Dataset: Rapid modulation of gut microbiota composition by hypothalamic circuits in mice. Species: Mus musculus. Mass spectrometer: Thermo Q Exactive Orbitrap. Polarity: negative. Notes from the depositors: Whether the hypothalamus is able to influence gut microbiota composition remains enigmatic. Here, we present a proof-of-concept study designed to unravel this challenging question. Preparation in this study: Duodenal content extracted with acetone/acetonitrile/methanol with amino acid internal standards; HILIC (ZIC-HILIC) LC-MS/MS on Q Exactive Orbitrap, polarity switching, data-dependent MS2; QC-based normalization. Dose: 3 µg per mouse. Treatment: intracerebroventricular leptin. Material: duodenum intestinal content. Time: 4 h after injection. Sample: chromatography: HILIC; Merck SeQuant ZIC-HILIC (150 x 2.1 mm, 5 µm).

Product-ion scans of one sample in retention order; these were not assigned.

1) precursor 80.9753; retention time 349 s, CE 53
52.493 95
57.603 100
58.911 93
61.814 98
62.261 96

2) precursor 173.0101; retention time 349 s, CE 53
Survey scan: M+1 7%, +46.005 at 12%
55.244 58
65.889 63
75.642 50
77.597 55
79.603 60
79.816 55
91.992 100
93.079 51
102.745 50
127.673 63

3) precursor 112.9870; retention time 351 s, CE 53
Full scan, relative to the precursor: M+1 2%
54.920 1
62.928 2
63.900 1
68.996 100
69.982 2
85.947 2
91.990 9
112.987 3

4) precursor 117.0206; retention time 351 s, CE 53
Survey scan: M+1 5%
54.970 10
73.030 100
89.074 12
91.992 29
117.021 15

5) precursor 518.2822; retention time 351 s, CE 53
73.979 6
79.958 15
81.954 70
83.958 14
91.992 19
195.074 7
413.408 7
518.289 100

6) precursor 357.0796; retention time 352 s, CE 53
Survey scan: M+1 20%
80.966 39
91.989 100
109.083 30
131.123 42
192.927 41
252.043 34
301.902 39
313.032 41

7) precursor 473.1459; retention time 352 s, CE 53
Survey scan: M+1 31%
62.528 73
77.010 84
79.468 88
88.495 87
91.058 88
91.468 77
110.209 91
113.298 83
138.248 91
158.040 98
169.525 100
213.462 85

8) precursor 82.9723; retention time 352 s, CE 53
59.022 91
63.084 81
67.921 95
73.981 90
74.063 88
79.882 95
81.103 100

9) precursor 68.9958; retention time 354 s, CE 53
51.723 100
54.748 79
55.357 82
59.251 93
63.384 87

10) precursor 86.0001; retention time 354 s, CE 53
52.397 22
58.695 22
70.238 23
80.203 23
86.000 100

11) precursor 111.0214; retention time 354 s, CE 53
80.272 20
89.452 22
91.992 100
109.507 22
111.021 30

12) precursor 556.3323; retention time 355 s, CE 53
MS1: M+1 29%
64.941 14
79.958 100
97.104 15
307.982 16
363.321 18
467.920 15
556.334 84

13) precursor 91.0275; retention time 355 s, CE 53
55.810 99
70.765 87
85.436 100

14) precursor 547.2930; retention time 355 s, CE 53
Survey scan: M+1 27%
79.958 28
85.047 12
91.992 40
96.961 100
128.987 13
130.861 12
131.959 12
220.038 13
229.893 17
394.251 13
547.296 51

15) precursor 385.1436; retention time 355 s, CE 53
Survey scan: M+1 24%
71.666 63
82.033 90
82.698 78
91.991 100
97.693 71
101.688 73
147.553 78

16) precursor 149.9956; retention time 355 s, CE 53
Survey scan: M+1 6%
51.925 80
119.213 100

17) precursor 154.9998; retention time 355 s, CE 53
52.622 74
56.564 74
60.842 79
66.933 76
71.710 70
80.688 73
85.746 77
91.991 100
144.197 91
144.700 82
148.508 83

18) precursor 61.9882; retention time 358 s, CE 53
61.988 100

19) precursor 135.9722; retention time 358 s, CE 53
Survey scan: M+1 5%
56.019 21
59.944 18
71.909 21
76.963 22
89.127 21
91.991 100
135.973 78

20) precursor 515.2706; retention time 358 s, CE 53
79.958 100
80.958 3
80.966 14
81.954 11
81.961 2
82.962 2
91.992 2
93.974 1
106.982 9
108.978 1
124.009 4

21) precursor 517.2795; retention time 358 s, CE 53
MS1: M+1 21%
79.958 45
81.954 100
81.962 15
82.961 21
108.978 12

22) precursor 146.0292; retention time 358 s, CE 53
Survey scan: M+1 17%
51.331 52
68.459 75
90.216 71
91.989 100

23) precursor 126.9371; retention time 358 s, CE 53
57.048 42
82.947 100
91.988 48
91.993 69

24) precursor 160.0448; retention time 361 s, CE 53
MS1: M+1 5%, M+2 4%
66.962 72
88.997 68
91.988 80
91.993 100
95.989 69

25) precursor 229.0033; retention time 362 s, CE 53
68.996 100
79.958 2
112.987 27
182.990 8

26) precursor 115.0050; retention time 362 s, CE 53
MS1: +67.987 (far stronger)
54.940 38
56.469 36
61.065 44
62.304 45
91.990 100

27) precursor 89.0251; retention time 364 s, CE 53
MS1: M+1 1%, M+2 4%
56.090 2
89.025 100

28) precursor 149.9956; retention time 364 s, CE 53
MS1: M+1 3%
66.989 23
91.993 100
106.006 32
120.986 23
149.995 58

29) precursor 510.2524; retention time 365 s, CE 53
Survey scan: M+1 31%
60.067 7
79.958 100
106.982 15
123.022 8
124.009 10
204.143 8
490.149 10
510.252 66

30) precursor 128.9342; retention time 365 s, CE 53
51.179 57
73.415 66
82.836 57
91.991 100

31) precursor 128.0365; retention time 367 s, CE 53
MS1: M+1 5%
59.919 14
63.000 17
91.993 26
128.037 100

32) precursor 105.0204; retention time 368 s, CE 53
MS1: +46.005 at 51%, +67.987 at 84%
73.089 37
91.874 31
91.989 100
105.021 82

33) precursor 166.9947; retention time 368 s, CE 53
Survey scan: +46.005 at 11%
52.486 16
53.590 14
63.525 17
68.996 27
91.991 100
101.274 18
102.066 20

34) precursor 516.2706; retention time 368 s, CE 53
72.039 5
79.958 43
81.954 75
81.962 11
82.961 10
91.987 13
91.994 19
102.073 5
126.004 8
203.049 6
516.277 100

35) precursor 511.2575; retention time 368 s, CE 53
79.958 100
80.966 12
106.982 9
124.009 8
511.255 49

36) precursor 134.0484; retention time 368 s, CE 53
52.717 67
53.542 78
87.866 77
91.994 100
92.351 77
99.259 91
122.265 86
134.049 96

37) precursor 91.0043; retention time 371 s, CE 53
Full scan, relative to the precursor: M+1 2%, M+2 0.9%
54.511 91
64.342 80
68.718 86
75.803 100

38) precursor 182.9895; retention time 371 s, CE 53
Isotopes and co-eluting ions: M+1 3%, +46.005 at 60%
68.996 100
112.987 25

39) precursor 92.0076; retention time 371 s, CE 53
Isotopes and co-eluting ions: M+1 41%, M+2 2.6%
52.218 73
52.311 82
52.592 100
53.628 83
54.566 98
54.611 90
62.633 93

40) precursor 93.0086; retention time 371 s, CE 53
61.205 58
67.120 51
67.540 63
73.929 65
93.010 100

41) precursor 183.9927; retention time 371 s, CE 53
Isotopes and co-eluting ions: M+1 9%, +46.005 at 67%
68.996 100
69.999 42
72.034 6
91.987 7
91.993 9
112.987 8
113.990 18
129.847 7
140.016 9
153.056 8

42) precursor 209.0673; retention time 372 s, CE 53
91.923 83
91.991 100
103.062 84
175.991 77

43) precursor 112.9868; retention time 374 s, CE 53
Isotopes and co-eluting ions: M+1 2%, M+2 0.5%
68.996 100
91.994 3
112.987 3

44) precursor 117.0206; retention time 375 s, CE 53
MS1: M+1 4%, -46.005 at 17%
57.014 13
73.030 100
91.990 74
99.010 22

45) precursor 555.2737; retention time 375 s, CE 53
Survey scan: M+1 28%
78.959 100
91.992 39
112.901 11
152.998 12
178.047 11
285.774 13
555.272 56

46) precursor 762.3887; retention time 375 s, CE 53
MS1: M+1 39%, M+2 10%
73.063 2
78.997 2
79.958 100
80.966 16
91.990 12
106.982 9
124.009 5
290.331 2
300.784 2
371.819 2
371.867 2
514.285 63
570.277 2

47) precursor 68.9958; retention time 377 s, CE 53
54.117 100
62.522 93

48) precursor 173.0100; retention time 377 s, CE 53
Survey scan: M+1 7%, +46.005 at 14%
51.792 24
54.757 23
62.400 23
91.989 100
143.000 29

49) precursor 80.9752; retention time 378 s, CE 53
51.695 75
62.709 87
73.437 100

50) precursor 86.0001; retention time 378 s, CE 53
86.000 100

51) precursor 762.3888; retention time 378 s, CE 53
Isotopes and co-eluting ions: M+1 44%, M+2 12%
79.958 100
80.966 18
91.993 39
106.982 11
335.407 7
514.282 17
515.287 54
573.717 8
713.227 11

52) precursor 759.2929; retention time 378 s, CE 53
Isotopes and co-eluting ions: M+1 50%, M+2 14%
79.958 100
91.991 82
93.885 35
123.847 34
329.167 40
338.937 35
384.820 45
514.289 65
660.906 40

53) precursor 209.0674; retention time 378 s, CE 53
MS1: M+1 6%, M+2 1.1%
50.330 21
53.553 18
91.328 22
91.987 50
91.993 100
137.642 19
167.657 27

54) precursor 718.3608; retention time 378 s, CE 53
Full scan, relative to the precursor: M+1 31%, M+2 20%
79.958 100
80.966 18
91.989 42
106.982 9
218.851 10
427.302 10
514.284 76

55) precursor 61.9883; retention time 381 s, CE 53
61.988 100

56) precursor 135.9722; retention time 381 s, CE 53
57.759 23
68.694 24
80.966 24
81.293 28
135.972 100

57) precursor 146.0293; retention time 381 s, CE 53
50.648 36
51.140 41
56.620 46
58.796 41
60.106 40
72.614 40
73.096 49
87.750 56
91.993 100
133.172 53
134.228 45

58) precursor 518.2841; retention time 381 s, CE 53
79.958 26
81.954 70
81.962 10
82.962 11
320.875 9
518.288 100

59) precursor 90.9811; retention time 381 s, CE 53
52.923 90
55.279 73
59.374 94
65.831 100
66.056 95
67.058 85
75.788 96
82.509 89

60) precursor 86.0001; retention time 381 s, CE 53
57.301 77
61.417 83
62.318 100
63.243 73
